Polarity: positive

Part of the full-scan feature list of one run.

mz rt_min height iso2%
580.166 14.57 2.1e1 -
468.427 14.57 1.8e1 -
578.157 14.58 3.3e1 -
508.457 14.58 2.1e1 -
165.991 14.58 1.9e1 -
550.509 14.58 1.6e1 -
548.495 14.58 1.6e1 -
417.224 14.59 1.9e1 -
145.957 14.60 3.0e1 -
562.503 14.60 1.6e1 -
506.452 14.60 2.1e1 -
494.448 14.60 2.0e1 -
989.438 14.60 1.8e1 -
552.514 14.61 2.0e1 -
300.957 14.61 1.8e1 -
337.263 14.61 1.7e1 -
478.415 14.61 1.4e1 -
715.143 14.61 1.2e1 -
352.307 14.62 2.8e1 -
113.970 14.62 2.2e1 -
468.437 14.62 1.9e1 -
988.441 14.62 1.4e1 -
643.057 14.62 1.4e1 -
615.373 14.63 4.7e1 -
536.165 14.63 2.2e1 -
1023.403 14.63 2.1e1 -
143.964 14.64 5.4e1 -
243.885 14.64 3.9e1 -
142.994 14.64 2.7e1 -
321.188 14.64 2.0e1 -
927.162 14.64 1.3e1 -
467.254 14.65 6.2e1 -
636.253 14.65 4.7e1 -
112.523 14.65 3.1e1 -
618.381 14.65 2.9e1 -
600.376 14.65 2.8e1 -
536.151 14.65 2.7e1 -
687.100 14.65 2.0e1 -
366.615 14.65 1.8e1 -
453.761 14.65 1.5e1 -
367.609 14.66 5.5e1 -
691.408 14.66 3.7e1 -
739.349 14.66 2.3e1 -
641.105 14.66 1.8e1 -
550.497 14.66 1.8e1 -
655.307 14.67 5.7e1 -
724.322 14.67 4.6e1 -
388.129 14.67 3.7e1 -
600.366 14.67 3.6e1 -
223.988 14.67 3.3e1 -
158.964 14.67 2.2e1 -
117.965 14.67 1.5e1 -
927.185 14.67 1.2e1 -
616.379 14.68 7.6e1 -
691.394 14.68 2.6e1 -
566.531 14.68 1.9e1 -
734.381 14.68 1.8e1 -
536.482 14.68 1.7e1 -
727.440 14.69 4.7e1 -
468.426 14.69 1.8e1 -
969.505 14.69 1.6e1 -
383.169 14.70 4.4e1 -
485.266 14.71 4.8e1 -
564.525 14.71 2.2e1 -
620.565 14.71 1.8e1 -
140.963 14.71 1.5e1 -
271.090 14.71 3.2e1 -
520.451 14.71 2.2e1 -
312.249 14.71 2.0e1 -
113.969 14.71 1.8e1 -
644.573 14.71 1.3e1 -
302.970 14.72 4.6e1 -
141.988 14.72 4.3e1 -
674.384 14.72 1.9e1 -
608.578 14.72 1.5e1 -
621.571 14.72 1.3e1 -
592.540 14.73 2.2e1 -
144.988 14.73 1.9e1 -
968.492 14.73 1.4e1 -
508.234 14.74 3.7e1 -
142.990 14.74 2.3e1 -
186.980 14.75 5.2e1 -
615.370 14.75 4.1e1 -
101.512 14.75 1.6e1 -
137.969 14.75 1.3e1 -
239.234 14.75 1.2e1 -
508.244 14.76 3.8e1 -
270.087 14.76 3.7e1 -
101.076 14.76 2.8e1 -
531.366 14.76 2.0e1 -
658.579 14.76 1.3e1 -
673.387 14.76 5.1e1 -
304.958 14.76 2.6e1 -
969.484 14.76 1.6e1 -
143.967 14.77 5.7e1 -
141.963 14.77 5.3e1 -
354.326 14.77 3.3e1 -
485.256 14.78 4.4e1 -
548.483 14.78 2.5e1 -
480.435 14.78 2.0e1 -
